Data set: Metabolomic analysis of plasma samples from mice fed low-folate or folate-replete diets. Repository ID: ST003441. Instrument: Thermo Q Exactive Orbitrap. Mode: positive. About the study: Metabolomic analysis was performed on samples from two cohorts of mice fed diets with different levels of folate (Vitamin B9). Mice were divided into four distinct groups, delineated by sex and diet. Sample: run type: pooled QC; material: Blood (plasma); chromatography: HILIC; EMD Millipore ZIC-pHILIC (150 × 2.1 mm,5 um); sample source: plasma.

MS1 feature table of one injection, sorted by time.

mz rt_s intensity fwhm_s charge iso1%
85.076 7 3.8e5 5 - -
98.071 14 3.1e5 5 - -
103.087 25 1.2e5 10 - -
85.076 29 3.3e5 7 - -
212.015 35 1.0e5 29 - -
233.915 40 2.4e5 89 - -
135.107 42 1.5e5 19 - -
135.097 45 1.5e5 29 - -
95.060 51 9.0e5 5 - -
135.096 51 1.3e5 5 - -
98.071 52 4.8e5 5 - -
101.071 52 2.5e5 5 - -
110.071 52 1.9e5 6 - -
122.071 52 1.7e5 5 - -
97.076 52 1.6e5 5 - -
84.056 52 1.5e5 8 - -
212.087 53 2.6e5 19 - -
135.107 57 1.5e5 41 - -
95.060 60 9.8e5 33 1 7
135.143 60 9.3e4 51 - -
98.071 66 1.0e6 5 - -
112.087 66 9.6e5 91 - -
101.071 66 4.6e5 5 - -
140.082 66 4.1e5 5 - -
73.076 66 2.8e5 6 - -
137.082 66 2.6e5 10 - -
128.082 66 2.2e5 8 - -
97.076 66 2.1e5 5 - -
156.077 66 2.1e5 5 - -
110.071 66 2.0e5 8 - -
117.066 66 2.0e5 7 - -
103.955 66 1.9e5 87 - -
135.096 66 1.6e5 31 - -
153.077 66 1.4e5 6 - -
136.087 66 1.4e5 5 - -
165.077 66 1.3e5 11 - -
170.092 66 1.3e5 13 - -
152.082 66 1.2e5 28 - -
142.061 66 1.2e5 13 - -
89.071 66 9.7e4 15 - -
168.113 66 9.0e4 16 - -
115.087 66 8.1e4 10 - -
145.986 68 1.4e5 88 - -
85.076 70 5.1e5 6 - -
103.087 70 1.6e5 22 - -
121.966 82 1.7e5 88 - -
123.964 82 1.0e5 84 - -
95.060 87 8.6e5 14 - -
98.071 87 6.2e5 5 - -
101.071 87 2.0e5 5 - -
110.071 87 1.6e5 10 - -
135.143 87 8.4e4 27 - -
212.087 88 3.9e5 20 - -
576.499 89 3.2e5 9 - -
212.085 89 2.9e5 69 - -
625.517 91 4.1e5 10 - -
603.534 91 3.3e5 10 - -
575.503 91 3.3e5 7 - -
859.531 91 3.1e5 7 - -
212.015 91 1.3e5 24 - -
599.503 92 8.5e5 9 1 35
876.557 92 6.5e5 12 1 40
651.534 92 1.5e5 5 - -
701.509 93 8.6e5 6 - -
84.620 93 5.8e5 6 - -
614.445 93 5.1e5 9 - -
760.052 93 4.2e5 6 - -
601.519 93 3.2e5 12 - -
92.619 93 3.0e5 13 - -
556.405 93 2.5e5 6 - -
665.499 94 1.2e6 8 2 93
520.395 94 1.0e6 7 - -
752.559 94 6.1e5 13 2 70
87.397 94 5.6e5 15 - -
643.467 94 4.6e5 9 2 77
636.555 94 3.7e5 15 - -
654.331 94 3.4e5 9 - -
585.426 94 3.4e5 9 - -
90.289 94 3.3e5 6 - -
429.373 94 3.3e5 16 - -
166.026 94 2.6e5 9 - -
768.551 95 8.7e5 16 - -
694.518 95 8.2e5 9 2 98
856.579 95 7.5e5 15 - -
674.286 95 6.5e5 9 - -
754.536 95 6.4e5 18 - -
731.539 95 5.7e5 14 - -
672.488 95 5.3e5 9 2 74
819.607 95 5.0e5 13 - -
820.619 95 4.8e5 15 - -
778.536 95 4.7e5 14 - -
684.200 95 4.3e5 14 1 68
731.031 95 3.2e5 7 - -
889.573 95 3.0e5 8 - -
554.175 95 3.0e5 5 - -
637.306 95 2.3e5 6 - -
84.731 95 2.2e5 8 - -
554.462 95 2.0e5 8 - -
89.394 95 1.8e5 8 - -
549.416 96 1.2e6 10 2 44
792.588 96 1.2e6 17 1 58
770.566 96 1.0e6 20 - -
764.520 96 9.5e5 14 1 48
723.541 96 9.0e5 10 2 53
92.844 96 8.2e5 14 - -
828.551 96 8.2e5 20 1 80
89.728 96 8.0e5 17 - -
371.101 96 7.7e5 10 - -
860.612 96 7.5e5 18 1 62
92.508 96 7.1e5 16 - -
297.082 96 6.8e5 15 - -
839.631 96 6.7e5 7 - -
790.574 96 6.0e5 22 1 67
792.551 96 5.9e5 16 1 59
86.727 96 5.5e5 8 - -
794.567 96 5.0e5 15 1 58
740.521 96 4.3e5 18 - -
468.389 96 4.1e5 20 - -
491.374 96 4.0e5 5 - -
92.620 96 4.0e5 10 - -
741.525 96 3.9e5 12 - -
628.193 96 3.7e5 9 - -
790.537 96 3.2e5 9 - -
742.538 96 3.0e5 9 - -
389.112 96 2.9e5 8 - -
644.470 96 2.7e5 9 - -
201.641 96 2.0e5 9 - -
778.571 96 1.8e5 9 - -
766.572 97 1.0e6 14 1 52
338.341 97 1.0e6 14 - -
312.326 97 9.0e5 15 - -
89.953 97 8.1e5 13 - -
795.606 97 7.6e5 17 - -
117.070 97 7.4e5 11 - -
766.536 97 7.2e5 14 1 37
284.294 97 6.7e5 10 - -
858.595 97 6.3e5 14 1 63
742.573 97 6.2e5 12 - -
824.614 97 6.1e5 22 - -
430.380 97 5.8e5 12 1 30
634.539 97 4.7e5 15 - -
878.568 97 4.3e5 15 - -
87.173 97 4.1e5 15 - -
702.011 97 4.0e5 9 - -
189.892 97 3.2e5 11 - -
482.405 97 3.0e5 8 - -
610.183 97 2.8e5 13 - -
195.641 97 2.7e5 14 - -
92.842 97 2.4e5 8 - -
92.284 97 2.1e5 13 - -
730.536 99 1.1e6 16 - -
223.064 99 8.0e5 16 - -
184.070 99 6.2e5 10 - -
678.469 99 4.8e5 8 - -
769.555 99 4.5e5 9 - -
189.641 99 4.3e5 18 - -
424.363 99 3.4e5 11 - -
89.839 99 2.8e5 13 - -
584.473 99 1.8e5 9 - -
744.553 100 1.2e6 17 1 48
759.499 100 7.6e5 14 - -
786.522 100 6.4e5 6 - -
90.290 100 5.5e5 7 - -
468.368 100 5.4e5 15 - -
305.247 100 5.2e5 18 - -
84.060 100 4.7e5 12 - -
758.018 100 4.2e5 13 - -
92.731 100 4.0e5 13 - -
90.176 100 4.0e5 17 - -
87.622 100 4.0e5 23 - -
336.326 100 3.9e5 10 - -
511.225 100 3.9e5 15 - -
84.731 100 3.4e5 15 - -
805.616 100 2.5e5 12 - -
142.123 100 2.2e5 8 - -
800.614 101 1.2e6 25 1 75
818.604 101 8.7e5 13 - -
98.984 101 6.8e5 28 - -
796.618 101 5.1e5 30 - -
415.212 101 4.8e5 16 - -
650.438 101 3.9e5 16 - -
743.577 101 3.4e5 10 - -
821.622 101 3.2e5 12 - -
266.256 101 2.8e5 8 - -
92.507 101 2.8e5 14 - -
354.336 101 2.5e5 9 - -
798.597 102 1.0e6 15 1 39
746.567 102 9.7e5 16 - -
797.587 102 9.5e5 20 - -
421.317 102 7.4e5 10 - -
297.242 102 6.8e5 17 - -
561.535 102 6.8e5 10 - -
746.603 102 5.7e5 26 - -
771.571 102 5.3e5 20 - -
512.416 102 4.5e5 14 - -
862.627 102 3.9e5 16 - -
731.605 102 3.6e5 10 - -
736.576 102 3.6e5 11 - -
759.127 102 3.4e5 13 - -
438.378 102 3.4e5 10 - -
